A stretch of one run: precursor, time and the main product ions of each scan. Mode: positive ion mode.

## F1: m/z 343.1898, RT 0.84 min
[105.033]=0.41,[106.036]=0.04,[125.095]=0.04,[135.040]=0.04,[163.075]=1.00,[164.076]=0.11,[165.079]=0.04,[168.078]=0.04,[312.998]=0.04,[313.202]=0.04,[327.171]=0.04,[340.702]=0.06,[341.086]=0.05,[341.194]=0.04

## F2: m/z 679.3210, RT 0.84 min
[110.076]=0.03,[155.001]=0.04,[282.048]=0.04,[337.105]=0.60,[338.107]=0.14,[343.145]=0.03,[365.134]=1.00,[365.748]=0.04,[366.138]=0.29,[367.136]=0.04,[384.058]=0.03,[511.148]=0.03,[517.668]=0.04,[570.564]=0.04

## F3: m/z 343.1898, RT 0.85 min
[105.033]=0.54,[106.037]=0.04,[129.104]=0.03,[163.076]=1.00,[164.078]=0.27,[165.080]=0.05,[202.019]=0.03,[233.035]=0.04,[237.074]=0.04,[255.149]=0.04,[272.163]=0.06,[324.181]=0.04,[340.202]=0.03,[340.699]=0.03

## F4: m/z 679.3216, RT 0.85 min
[124.034]=0.03,[225.079]=0.04,[279.264]=0.03,[299.055]=0.03,[302.929]=0.04,[337.106]=0.38,[338.104]=0.15,[347.998]=0.04,[365.137]=1.00,[366.141]=0.17,[369.162]=0.04,[440.180]=0.06,[536.565]=0.04,[618.929]=0.05

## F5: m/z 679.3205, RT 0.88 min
[337.107]=0.36,[338.107]=0.16,[365.137]=1.00,[366.142]=0.27,[367.143]=0.04

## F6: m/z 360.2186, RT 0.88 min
[105.034]=0.35,[106.039]=0.07,[163.075]=1.00,[164.078]=0.11,[165.083]=0.03,[219.048]=0.03

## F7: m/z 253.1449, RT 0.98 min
[120.080]=0.29,[121.034]=0.10,[121.084]=0.10,[125.095]=0.13,[137.132]=0.15,[162.089]=0.09,[163.078]=0.23,[166.086]=1.00,[183.077]=0.09,[207.110]=0.23,[208.117]=0.13,[235.107]=0.10,[236.089]=0.09,[236.110]=0.14

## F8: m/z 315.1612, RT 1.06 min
[105.033]=0.23,[149.060]=1.00,[150.064]=0.17,[204.134]=0.04,[225.136]=0.03

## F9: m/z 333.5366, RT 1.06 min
[105.033]=0.18,[110.036]=0.03,[110.071]=0.06,[149.060]=1.00,[150.064]=0.18,[151.094]=0.09,[311.329]=0.03,[315.125]=0.05,[316.126]=0.05,[327.826]=0.03,[331.188]=0.03

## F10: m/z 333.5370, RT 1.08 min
[105.035]=0.17,[106.036]=0.05,[107.039]=0.04,[149.060]=1.00,[150.062]=0.11,[186.132]=0.04,[215.021]=0.03,[251.721]=0.04,[252.137]=0.05,[265.104]=0.03,[315.127]=0.09,[316.132]=0.05,[322.210]=0.03,[327.841]=0.04

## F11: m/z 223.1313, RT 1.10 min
[95.101]=0.06,[99.050]=0.06,[103.053]=0.12,[120.080]=1.00,[121.085]=0.10,[141.962]=0.06,[149.060]=0.06,[159.968]=0.08,[166.086]=0.72,[167.090]=0.18,[177.101]=0.22,[183.066]=0.06,[207.133]=0.06,[221.076]=0.06

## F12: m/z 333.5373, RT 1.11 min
[93.048]=0.04,[105.033]=0.17,[106.035]=0.03,[148.082]=0.04,[149.059]=1.00,[150.063]=0.17,[150.983]=0.06,[202.047]=0.04,[253.136]=0.03,[306.079]=0.03,[315.123]=0.05,[327.837]=0.03,[331.229]=0.03

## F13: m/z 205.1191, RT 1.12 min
[115.054]=0.08,[117.059]=0.06,[118.064]=0.11,[130.066]=0.04,[132.080]=0.05,[142.066]=0.04,[143.073]=0.05,[144.079]=0.08,[146.060]=0.32,[147.065]=0.08,[159.093]=0.06,[188.071]=1.00,[189.074]=0.17

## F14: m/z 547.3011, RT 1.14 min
[118.065]=0.05,[119.068]=0.04,[144.079]=0.13,[146.060]=0.49,[147.061]=0.09,[159.092]=0.07,[163.076]=0.07,[170.062]=0.04,[188.071]=0.70,[189.074]=0.09,[190.075]=0.03,[205.097]=1.00,[206.100]=0.17,[337.106]=0.10

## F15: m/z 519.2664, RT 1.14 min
[118.065]=0.09,[119.067]=0.07,[132.080]=0.09,[142.065]=0.05,[144.080]=0.11,[146.059]=0.41,[147.063]=0.08,[159.090]=0.05,[170.060]=0.10,[171.065]=0.05,[188.070]=1.00,[189.072]=0.11,[205.097]=0.94,[206.101]=0.17

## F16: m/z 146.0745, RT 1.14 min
[89.039]=0.07,[91.057]=0.11,[91.094]=0.06,[97.965]=0.07,[105.035]=0.08,[116.058]=0.07,[117.060]=0.13,[118.066]=0.66,[119.067]=0.28,[123.978]=0.08,[140.953]=0.07,[142.066]=0.07,[143.073]=0.14,[144.082]=1.00

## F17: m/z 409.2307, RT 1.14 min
[117.071]=0.09,[118.065]=0.27,[138.881]=0.06,[142.066]=0.08,[143.073]=0.14,[144.083]=0.16,[146.060]=0.72,[170.059]=0.11,[188.071]=1.00,[189.072]=0.18,[190.077]=0.06,[205.097]=0.99,[206.099]=0.24,[366.138]=0.06

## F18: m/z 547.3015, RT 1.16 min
[118.067]=0.08,[144.080]=0.16,[145.084]=0.04,[146.059]=0.44,[147.065]=0.04,[159.088]=0.10,[188.071]=1.00,[189.073]=0.12,[190.075]=0.06,[205.097]=0.88,[206.101]=0.11,[337.103]=0.06,[338.107]=0.10,[365.133]=0.04

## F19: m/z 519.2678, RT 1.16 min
[118.067]=0.15,[132.082]=0.16,[142.065]=0.04,[144.080]=0.07,[145.085]=0.05,[146.060]=0.47,[147.064]=0.04,[159.090]=0.05,[170.062]=0.06,[188.070]=0.95,[189.073]=0.12,[205.097]=1.00,[206.100]=0.28,[337.102]=0.05

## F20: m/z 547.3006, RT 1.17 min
[118.066]=0.08,[144.081]=0.06,[146.060]=0.20,[159.093]=0.04,[188.071]=0.51,[189.074]=0.07,[205.097]=1.00,[206.100]=0.12,[337.103]=0.08

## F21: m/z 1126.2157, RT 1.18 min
[79.003]=0.07,[144.080]=0.11,[146.061]=0.11,[186.947]=0.07,[188.072]=1.00,[189.072]=0.25,[205.098]=0.76,[206.099]=0.15,[445.519]=0.07,[622.961]=0.07,[723.767]=0.07,[922.007]=0.55,[923.025]=0.14,[924.004]=0.07

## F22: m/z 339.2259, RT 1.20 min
[118.065]=0.23,[119.066]=0.10,[130.066]=0.06,[132.084]=0.15,[142.063]=0.08,[144.081]=0.14,[146.059]=0.19,[163.075]=0.07,[166.086]=0.07,[188.071]=0.89,[189.076]=0.13,[205.096]=0.44,[206.101]=0.09,[337.105]=1.00

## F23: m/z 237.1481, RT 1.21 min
[105.033]=0.13,[111.117]=0.09,[120.081]=0.35,[121.990]=0.08,[123.114]=0.08,[143.833]=0.08,[163.075]=0.31,[163.107]=0.10,[164.084]=0.10,[166.086]=1.00,[167.088]=0.23,[189.030]=0.10,[191.058]=0.10,[235.053]=0.12

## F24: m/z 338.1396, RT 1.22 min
[115.054]=0.38,[118.065]=0.54,[132.080]=0.22,[143.074]=0.18,[144.078]=0.21,[146.058]=0.48,[159.094]=0.16,[163.114]=0.17,[188.072]=0.65,[189.076]=0.29,[205.098]=1.00,[206.097]=0.16,[253.115]=0.18,[263.101]=0.16

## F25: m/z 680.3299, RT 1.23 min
[259.947]=0.03,[337.104]=0.48,[338.108]=0.11,[339.105]=0.06,[365.135]=1.00,[365.446]=0.03,[366.138]=0.28,[367.143]=0.05,[369.114]=0.08,[453.108]=0.03

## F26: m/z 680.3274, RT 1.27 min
[209.002]=0.03,[232.935]=0.04,[337.103]=0.37,[338.107]=0.09,[339.114]=0.04,[365.136]=1.00,[366.140]=0.21,[367.142]=0.06,[389.881]=0.03,[402.669]=0.04,[499.559]=0.04,[582.627]=0.03,[591.810]=0.05,[677.914]=0.03

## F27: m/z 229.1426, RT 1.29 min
[118.084]=0.33,[119.087]=0.06,[149.060]=0.30,[149.105]=0.06,[155.121]=0.09,[156.122]=0.06,[163.940]=0.06,[179.001]=0.06,[183.112]=1.00,[184.115]=0.10,[197.020]=0.09,[204.975]=0.06,[211.106]=0.14,[214.070]=0.06

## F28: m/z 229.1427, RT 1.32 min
[118.087]=0.47,[119.089]=0.05,[128.951]=0.05,[149.061]=0.09,[152.044]=0.05,[155.117]=0.08,[167.074]=0.05,[183.113]=1.00,[184.093]=0.05,[184.115]=0.13,[196.100]=0.06,[208.769]=0.05,[209.068]=0.05,[215.022]=0.05

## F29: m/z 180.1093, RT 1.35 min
[100.933]=0.15,[118.046]=0.19,[119.089]=0.17,[125.030]=0.21,[125.096]=0.33,[139.074]=0.17,[141.961]=0.17,[143.106]=1.00,[147.043]=0.17,[151.066]=0.17,[159.064]=0.20,[168.096]=0.15,[171.086]=0.57,[172.081]=0.20

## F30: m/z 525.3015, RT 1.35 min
[124.052]=0.06,[129.973]=0.05,[183.096]=0.05,[228.030]=0.06,[229.118]=0.06,[299.136]=0.06,[303.136]=0.06,[305.057]=0.05,[327.110]=0.05,[337.102]=0.13,[365.135]=1.00,[366.143]=0.34,[368.081]=0.05,[506.206]=0.05

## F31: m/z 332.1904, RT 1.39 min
[105.032]=0.35,[149.060]=1.00,[150.063]=0.11,[151.098]=0.05,[153.005]=0.05,[192.076]=0.05,[203.141]=0.05,[219.074]=0.07,[245.075]=0.05,[274.078]=0.05,[295.299]=0.05,[299.145]=0.05,[303.081]=0.05,[317.300]=0.05

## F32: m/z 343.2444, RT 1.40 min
[105.033]=0.31,[106.037]=0.10,[121.065]=0.04,[139.983]=0.04,[144.110]=0.04,[163.076]=1.00,[164.079]=0.16,[181.081]=0.03,[183.100]=0.97,[184.101]=0.11,[185.105]=0.06,[211.097]=0.04,[249.160]=0.03,[269.140]=0.04

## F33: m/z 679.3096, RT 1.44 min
[163.081]=0.04,[199.110]=0.04,[215.017]=0.05,[244.089]=0.04,[337.104]=0.49,[338.107]=0.20,[339.105]=0.04,[357.110]=0.04,[365.137]=1.00,[366.136]=0.32,[367.141]=0.10,[377.803]=0.04,[471.148]=0.04,[561.006]=0.04

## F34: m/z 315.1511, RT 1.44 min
[103.061]=0.04,[105.033]=0.32,[106.037]=0.06,[110.076]=0.05,[149.059]=1.00,[150.061]=0.14,[171.000]=0.04,[183.091]=0.04,[204.130]=0.04,[230.891]=0.04,[248.175]=0.05,[255.040]=0.04,[263.201]=0.04,[276.043]=0.04

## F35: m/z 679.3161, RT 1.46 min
[110.071]=0.04,[236.278]=0.04,[337.103]=0.54,[338.110]=0.08,[363.025]=0.04,[365.137]=1.00,[366.141]=0.24,[367.138]=0.04,[461.565]=0.05,[512.303]=0.04,[554.222]=0.04,[593.586]=0.04,[621.651]=0.04,[676.340]=0.04

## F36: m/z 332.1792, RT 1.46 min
[105.034]=0.13,[114.062]=0.04,[123.050]=0.04,[149.059]=1.00,[150.064]=0.15,[201.090]=0.04,[203.103]=0.07,[216.103]=0.04,[233.961]=0.04,[234.062]=0.04,[245.028]=0.04,[257.044]=0.04,[263.075]=0.04,[273.081]=0.04

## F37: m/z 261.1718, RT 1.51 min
[130.050]=0.32,[132.102]=1.00,[142.051]=0.07,[159.091]=0.07,[167.110]=0.08,[182.083]=0.07,[198.115]=0.44,[199.114]=0.07,[215.138]=0.10,[243.129]=0.07,[244.117]=0.29,[244.145]=0.07,[245.092]=0.26,[246.092]=0.11

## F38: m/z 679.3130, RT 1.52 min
[176.979]=0.04,[204.093]=0.05,[254.308]=0.04,[334.120]=0.04,[337.105]=0.52,[337.187]=0.04,[338.107]=0.18,[364.178]=0.04,[365.136]=1.00,[365.276]=0.05,[366.141]=0.42,[526.992]=0.05,[536.459]=0.04,[677.040]=0.06

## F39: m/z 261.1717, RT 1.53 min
[109.068]=0.10,[130.050]=0.12,[132.101]=1.00,[142.067]=0.08,[144.079]=0.14,[181.057]=0.07,[197.048]=0.08,[197.931]=0.09,[198.114]=0.34,[214.033]=0.14,[214.059]=0.08,[243.127]=0.09,[243.145]=0.19,[244.116]=0.27

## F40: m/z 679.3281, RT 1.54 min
[105.034]=0.03,[215.020]=0.03,[221.100]=0.03,[228.072]=0.04,[233.120]=0.03,[337.106]=0.48,[338.107]=0.11,[339.114]=0.04,[341.248]=0.03,[365.136]=1.00,[366.140]=0.18,[367.149]=0.06,[549.916]=0.03,[593.718]=0.03

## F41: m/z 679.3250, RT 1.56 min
[142.015]=0.04,[293.048]=0.04,[319.365]=0.05,[337.103]=0.55,[338.049]=0.04,[338.108]=0.13,[345.148]=0.04,[365.135]=1.00,[366.139]=0.26,[367.142]=0.07,[369.227]=0.04,[485.059]=0.05,[507.509]=0.05,[533.236]=0.05

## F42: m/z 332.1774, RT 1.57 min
[105.034]=0.31,[106.037]=0.17,[122.023]=0.05,[123.081]=0.06,[132.103]=0.06,[137.127]=0.05,[141.088]=0.06,[149.060]=1.00,[150.063]=0.17,[197.138]=0.06,[219.091]=0.07,[247.993]=0.05,[265.056]=0.05,[309.081]=0.06

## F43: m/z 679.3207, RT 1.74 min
[181.850]=0.03,[337.104]=0.52,[338.108]=0.14,[365.135]=1.00,[366.136]=0.18,[628.053]=0.03

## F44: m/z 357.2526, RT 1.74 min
[105.033]=0.30,[155.079]=0.09,[162.932]=0.07,[163.075]=1.00,[164.076]=0.07,[183.102]=0.08,[191.025]=0.08,[194.975]=0.07,[240.882]=0.08,[256.096]=0.08,[260.156]=0.07,[297.116]=0.07,[331.056]=0.07,[355.276]=0.17

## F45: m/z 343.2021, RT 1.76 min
[105.034]=0.51,[106.038]=0.05,[116.054]=0.04,[156.077]=0.08,[158.113]=0.04,[163.075]=1.00,[164.078]=0.11,[178.049]=0.05,[211.036]=0.04,[221.094]=0.04,[231.054]=0.04,[265.085]=0.04,[299.210]=0.04,[333.245]=0.04

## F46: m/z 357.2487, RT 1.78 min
[105.034]=0.28,[160.089]=0.08,[163.076]=1.00,[175.122]=0.08,[216.960]=0.08,[221.065]=0.08,[230.082]=0.09,[244.074]=0.08,[268.166]=0.27,[268.208]=0.08,[270.090]=0.08,[285.064]=0.09,[312.875]=0.11,[355.279]=0.11

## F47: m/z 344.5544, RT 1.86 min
[91.056]=0.04,[105.034]=0.40,[163.075]=1.00,[164.077]=0.20,[181.084]=0.04,[185.049]=0.04,[215.052]=0.04,[299.088]=0.04,[301.104]=0.04,[304.186]=0.04,[309.102]=0.04,[328.183]=0.04,[329.279]=0.04,[342.087]=0.04

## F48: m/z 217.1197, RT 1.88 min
[105.033]=0.11,[106.066]=0.03,[127.054]=0.04,[139.074]=0.03,[142.058]=0.03,[143.072]=0.06,[144.080]=1.00,[145.086]=0.07,[155.061]=0.05,[171.090]=0.08,[173.106]=0.05,[184.104]=0.04,[192.065]=0.04,[204.053]=0.04

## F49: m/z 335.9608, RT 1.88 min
[110.071]=0.46,[126.054]=0.60,[129.101]=1.00,[138.067]=0.31,[150.069]=0.49,[181.105]=0.44,[187.102]=0.35,[199.080]=0.38,[244.067]=0.31,[249.131]=0.34,[253.095]=0.51,[268.127]=0.33,[280.129]=0.44,[331.670]=0.80

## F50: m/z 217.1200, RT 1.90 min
[92.120]=0.07,[105.031]=0.10,[115.055]=0.12,[118.065]=0.08,[129.062]=0.07,[130.061]=0.08,[143.071]=0.29,[144.081]=1.00,[145.085]=0.10,[154.091]=0.08,[159.064]=0.08,[170.089]=0.07,[199.103]=0.11,[215.094]=0.11

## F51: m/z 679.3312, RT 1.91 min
[335.193]=0.03,[337.105]=0.56,[338.108]=0.16,[365.136]=1.00,[366.139]=0.27,[367.140]=0.05

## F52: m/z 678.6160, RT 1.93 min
[156.077]=0.07,[189.074]=0.03,[225.097]=0.04,[284.052]=0.03,[337.104]=0.55,[338.108]=0.04,[339.109]=0.03,[353.162]=0.03,[365.137]=1.00,[366.138]=0.27,[604.257]=0.03

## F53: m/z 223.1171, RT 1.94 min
[95.086]=0.58,[125.063]=0.74,[133.067]=0.63,[134.078]=0.66,[147.109]=0.58,[167.066]=0.61,[171.125]=0.79,[186.925]=0.68,[193.033]=0.58,[194.096]=0.58,[206.152]=1.00,[207.040]=0.63,[207.072]=0.63,[209.088]=0.89

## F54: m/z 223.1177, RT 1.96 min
[93.069]=0.68,[97.969]=0.73,[113.062]=0.70,[149.057]=0.65,[161.110]=0.81,[167.064]=0.81,[187.037]=0.62,[199.027]=0.65,[203.049]=1.00,[205.086]=0.68,[209.103]=0.76,[216.056]=0.73,[221.084]=0.78,[221.189]=0.70

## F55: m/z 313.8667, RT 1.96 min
[101.071]=0.08,[105.033]=0.24,[110.070]=0.10,[129.102]=0.06,[149.060]=1.00,[150.061]=0.07,[234.117]=0.05,[236.086]=0.06,[237.136]=0.06,[253.091]=0.17,[254.097]=0.05,[263.144]=0.05,[279.829]=0.05,[294.829]=0.07

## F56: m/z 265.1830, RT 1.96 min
[103.055]=0.23,[105.035]=0.08,[115.000]=0.09,[117.073]=0.08,[120.080]=1.00,[121.082]=0.14,[156.077]=0.08,[180.069]=0.10,[217.139]=0.08,[219.150]=0.17,[220.096]=0.09,[220.151]=0.08,[224.016]=0.09,[224.090]=0.10

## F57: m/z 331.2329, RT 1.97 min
[105.033]=0.28,[128.996]=0.06,[130.162]=0.06,[149.060]=1.00,[150.061]=0.06,[158.006]=0.07,[179.035]=0.06,[192.062]=0.07,[209.068]=0.06,[219.071]=0.06,[248.805]=0.06,[277.065]=0.06,[315.144]=0.06,[323.106]=0.07

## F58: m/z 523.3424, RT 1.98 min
[129.103]=0.79,[155.065]=0.38,[226.155]=1.00,[245.044]=0.39,[259.143]=0.42,[291.091]=0.39,[298.093]=0.38,[337.107]=0.74,[365.141]=0.68,[386.204]=0.42,[405.855]=0.38,[410.253]=0.39,[483.716]=0.39,[486.422]=0.39

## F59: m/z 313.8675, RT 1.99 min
[105.034]=0.29,[106.042]=0.09,[110.071]=0.05,[129.021]=0.04,[149.059]=1.00,[150.062]=0.13,[167.064]=0.05,[255.114]=0.05,[263.153]=0.06,[266.031]=0.05,[294.186]=0.05,[294.831]=0.05,[305.102]=0.05,[311.836]=0.05

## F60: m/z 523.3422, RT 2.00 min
[129.101]=1.00,[226.154]=0.77,[227.155]=0.37,[244.130]=0.41,[291.091]=0.44,[303.082]=0.48,[304.103]=0.27,[328.857]=0.27,[337.101]=0.33,[365.134]=0.46,[408.223]=0.37,[435.139]=0.34,[435.463]=0.27,[460.998]=0.34

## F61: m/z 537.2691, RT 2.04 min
[129.107]=0.07,[208.143]=0.07,[225.110]=0.22,[332.106]=0.09,[337.103]=1.00,[338.107]=0.20,[339.130]=0.10,[350.153]=0.15,[360.859]=0.08,[365.131]=0.11,[443.084]=0.08,[503.964]=0.08,[515.256]=0.07,[517.972]=0.08

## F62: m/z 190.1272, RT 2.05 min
[118.087]=0.12,[144.102]=1.00,[145.105]=0.11,[167.979]=0.03,[188.104]=0.03

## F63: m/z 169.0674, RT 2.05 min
[95.082]=0.06,[96.021]=0.12,[109.028]=0.32,[109.065]=0.08,[111.009]=0.25,[116.934]=0.06,[123.044]=0.11,[125.060]=0.09,[126.030]=0.36,[141.055]=1.00,[142.057]=0.20,[147.066]=0.06,[151.031]=0.06,[154.028]=0.08

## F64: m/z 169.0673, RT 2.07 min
[107.086]=0.03,[109.029]=0.25,[109.067]=0.04,[110.035]=0.03,[111.008]=0.22,[111.044]=0.04,[125.060]=0.20,[126.031]=0.24,[127.037]=0.03,[141.054]=1.00,[142.059]=0.07,[149.964]=0.03,[151.040]=0.06,[151.080]=0.04

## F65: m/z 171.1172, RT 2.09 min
[93.032]=0.09,[109.027]=0.20,[110.035]=0.13,[110.138]=0.08,[111.007]=0.26,[112.045]=0.08,[126.033]=0.21,[127.964]=0.08,[141.055]=1.00,[142.058]=0.28,[143.060]=0.12,[151.072]=0.12,[169.051]=1.00,[169.086]=0.09

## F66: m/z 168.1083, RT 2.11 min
[111.009]=0.12,[112.045]=0.09,[117.092]=0.33,[121.051]=0.09,[123.043]=0.10,[126.036]=0.10,[131.106]=0.39,[132.062]=0.08,[139.069]=0.12,[141.053]=0.15,[149.118]=1.00,[150.120]=0.12,[151.041]=0.07,[166.145]=0.12

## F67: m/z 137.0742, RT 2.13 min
[105.031]=0.24,[107.047]=0.28,[115.007]=0.26,[121.052]=0.48,[122.033]=1.00,[123.044]=0.24,[127.093]=0.26

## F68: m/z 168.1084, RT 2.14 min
[94.069]=0.06,[105.035]=0.13,[117.092]=0.15,[121.047]=0.06,[122.036]=0.12,[123.048]=0.08,[131.109]=0.07,[133.110]=0.06,[139.074]=0.06,[141.977]=0.06,[149.117]=1.00,[150.121]=0.08,[152.110]=0.06,[166.143]=0.06

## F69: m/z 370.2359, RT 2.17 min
[133.097]=0.44,[137.058]=0.50,[171.099]=1.00,[219.100]=0.36,[223.096]=0.67,[242.000]=0.36,[267.093]=0.41,[279.144]=0.36,[284.062]=0.36,[289.036]=0.36,[324.201]=0.36,[329.102]=0.39,[347.394]=0.38,[352.105]=0.35

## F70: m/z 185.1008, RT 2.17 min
[95.013]=0.08,[99.043]=0.06,[110.036]=0.16,[111.044]=0.19,[125.060]=0.40,[127.039]=0.09,[139.040]=0.06,[140.046]=0.08,[153.055]=1.00,[154.062]=0.55,[155.031]=0.07,[155.064]=0.11,[165.088]=0.07,[170.056]=0.09

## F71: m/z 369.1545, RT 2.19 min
[112.049]=0.30,[116.054]=0.24,[170.995]=0.29,[185.082]=1.00,[190.012]=0.27,[201.009]=0.30,[207.069]=0.24,[223.101]=0.39,[265.062]=0.24,[272.164]=0.37,[316.875]=0.26,[366.145]=0.32,[367.147]=0.50,[367.209]=0.32

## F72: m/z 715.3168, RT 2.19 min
[181.047]=0.05,[185.082]=0.10,[186.084]=0.04,[187.029]=0.03,[207.075]=0.04,[301.060]=0.05,[365.135]=0.09,[366.133]=0.05,[367.134]=0.04,[369.116]=1.00,[370.119]=0.26,[387.126]=0.07,[484.565]=0.03,[617.485]=0.03

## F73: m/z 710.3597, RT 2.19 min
[153.054]=0.31,[154.060]=0.12,[185.081]=1.00,[186.084]=0.16,[347.134]=0.46,[348.134]=0.18,[349.142]=0.08,[365.136]=0.96,[366.137]=0.23,[367.130]=0.06,[369.115]=0.40,[395.134]=0.07,[410.192]=0.05,[675.266]=0.05

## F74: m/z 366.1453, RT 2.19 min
[125.062]=0.30,[153.053]=0.42,[154.061]=0.32,[157.139]=0.29,[185.082]=1.00,[201.003]=0.23,[203.131]=0.19,[251.134]=0.19,[274.070]=0.21,[280.027]=0.20,[285.081]=0.21,[294.085]=0.38,[301.101]=0.27,[338.671]=0.19

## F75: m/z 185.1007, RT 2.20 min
[95.016]=0.04,[107.086]=0.04,[110.035]=0.04,[111.044]=0.11,[125.059]=0.31,[127.042]=0.04,[137.099]=0.04,[140.041]=0.04,[153.054]=1.00,[154.062]=0.35,[155.065]=0.14,[169.088]=0.04,[170.057]=0.11,[183.139]=0.04

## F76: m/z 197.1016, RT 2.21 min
[99.043]=0.10,[105.071]=0.05,[108.020]=0.19,[109.025]=0.07,[123.051]=0.06,[125.061]=0.20,[135.947]=0.05,[136.052]=0.06,[149.058]=0.07,[151.039]=1.00,[151.070]=0.13,[152.044]=0.16,[179.070]=0.43,[181.086]=0.10

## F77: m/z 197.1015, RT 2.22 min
[97.064]=0.05,[99.042]=0.05,[108.022]=0.07,[125.059]=0.28,[126.063]=0.05,[149.060]=0.08,[151.039]=1.00,[151.072]=0.06,[152.043]=0.19,[153.090]=0.11,[163.072]=0.07,[179.071]=0.52,[180.075]=0.12,[181.085]=0.16

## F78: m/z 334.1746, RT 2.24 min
[94.042]=0.08,[105.033]=0.13,[118.065]=0.09,[122.037]=0.12,[137.060]=1.00,[138.064]=0.12,[144.079]=0.08,[149.059]=0.85,[167.070]=0.96,[168.074]=0.09,[188.071]=0.66,[189.073]=0.10,[205.097]=0.29,[303.121]=0.22

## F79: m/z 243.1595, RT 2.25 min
[106.005]=0.04,[129.064]=0.13,[132.102]=0.31,[153.087]=0.06,[165.063]=0.04,[169.132]=0.06,[186.141]=0.05,[191.081]=0.05,[197.128]=1.00,[198.131]=0.13,[207.100]=0.05,[219.109]=0.04,[225.111]=0.06,[241.140]=0.06

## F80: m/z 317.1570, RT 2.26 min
[149.059]=0.42,[167.070]=0.20,[182.057]=0.19,[185.080]=0.21,[194.058]=0.52,[195.064]=0.14,[197.080]=0.77,[209.080]=1.00,[219.102]=0.15,[227.091]=0.49,[251.090]=0.31,[263.091]=0.48,[264.094]=0.13,[281.102]=0.42

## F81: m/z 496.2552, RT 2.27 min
[125.060]=0.11,[133.048]=0.29,[153.054]=0.30,[154.061]=0.17,[185.081]=1.00,[186.083]=0.11,[197.081]=0.09,[209.081]=0.27,[227.091]=0.41,[263.093]=0.08,[281.102]=0.29,[299.110]=0.16,[311.108]=0.07,[317.122]=0.19

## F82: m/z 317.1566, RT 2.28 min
[105.035]=0.21,[149.059]=1.00,[150.063]=0.13,[152.043]=0.08,[167.071]=0.07,[194.057]=0.24,[195.066]=0.13,[197.081]=0.30,[209.079]=0.42,[227.093]=0.21,[235.096]=0.10,[251.093]=0.18,[263.092]=0.19,[281.102]=0.17

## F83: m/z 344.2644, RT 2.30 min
[105.033]=0.18,[131.069]=0.05,[133.086]=0.56,[163.075]=0.68,[177.112]=0.20,[187.104]=0.07,[195.121]=0.05,[215.102]=0.06,[221.140]=0.11,[239.148]=0.13,[283.177]=0.10,[327.201]=1.00,[328.204]=0.26,[329.207]=0.05

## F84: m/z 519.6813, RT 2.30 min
[116.039]=0.56,[129.105]=0.87,[134.043]=1.00,[187.126]=0.58,[244.139]=0.58,[245.076]=0.81,[249.163]=0.56,[337.109]=0.58,[411.010]=0.54,[471.256]=0.63,[489.008]=0.54,[511.453]=0.62,[517.238]=0.56,[517.677]=0.58

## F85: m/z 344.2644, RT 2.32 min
[93.044]=0.05,[105.034]=0.56,[106.037]=0.08,[133.085]=0.12,[163.075]=1.00,[164.077]=0.15,[165.084]=0.05,[177.111]=0.08,[215.049]=0.05,[239.153]=0.07,[283.181]=0.06,[299.047]=0.06,[327.203]=0.40,[329.194]=0.07

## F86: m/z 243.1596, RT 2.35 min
[107.080]=0.08,[132.102]=1.00,[133.106]=0.14,[141.064]=0.11,[151.014]=0.08,[153.088]=0.26,[179.000]=0.08,[197.082]=0.11,[197.128]=0.95,[198.133]=0.24,[211.135]=0.34,[221.068]=0.08,[224.128]=0.11,[241.141]=0.51

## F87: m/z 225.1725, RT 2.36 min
[101.037]=0.11,[110.037]=0.19,[123.008]=0.16,[123.121]=0.10,[137.022]=0.10,[140.046]=0.24,[143.993]=0.10,[151.029]=0.11,[155.069]=1.00,[173.077]=0.13,[181.050]=0.61,[207.142]=0.15,[209.082]=0.26,[223.096]=0.18

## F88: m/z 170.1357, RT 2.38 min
[106.039]=0.04,[107.086]=0.04,[109.066]=0.04,[109.101]=0.04,[111.046]=0.05,[111.075]=0.04,[112.075]=0.05,[127.099]=0.04,[128.110]=0.04,[134.098]=0.11,[152.107]=1.00,[153.088]=0.04,[153.112]=0.13,[159.019]=0.04

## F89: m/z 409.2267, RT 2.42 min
[89.987]=0.19,[124.039]=0.36,[129.064]=0.22,[129.100]=0.30,[182.967]=0.20,[226.073]=0.21,[250.071]=1.00,[268.082]=0.56,[269.081]=0.36,[270.144]=0.30,[278.167]=0.21,[286.190]=0.21,[363.829]=0.23,[407.193]=0.24

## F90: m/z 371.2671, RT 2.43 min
[131.071]=0.07,[133.085]=1.00,[154.062]=0.07,[177.112]=0.79,[181.086]=0.07,[221.973]=0.07,[244.070]=0.07,[265.167]=0.11,[283.170]=0.17,[284.199]=0.07,[326.169]=0.08,[327.204]=0.10,[328.206]=0.11,[369.188]=0.12

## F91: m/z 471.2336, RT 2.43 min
[119.050]=0.42,[171.026]=0.42,[171.081]=0.44,[181.047]=0.54,[195.060]=0.51,[209.080]=0.91,[225.073]=0.49,[234.086]=0.51,[243.049]=0.42,[243.088]=1.00,[253.091]=0.46,[317.130]=0.44,[405.962]=0.58,[465.053]=0.46

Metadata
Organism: Homo sapiens
Mass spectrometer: maXis
Material: skin swab
Data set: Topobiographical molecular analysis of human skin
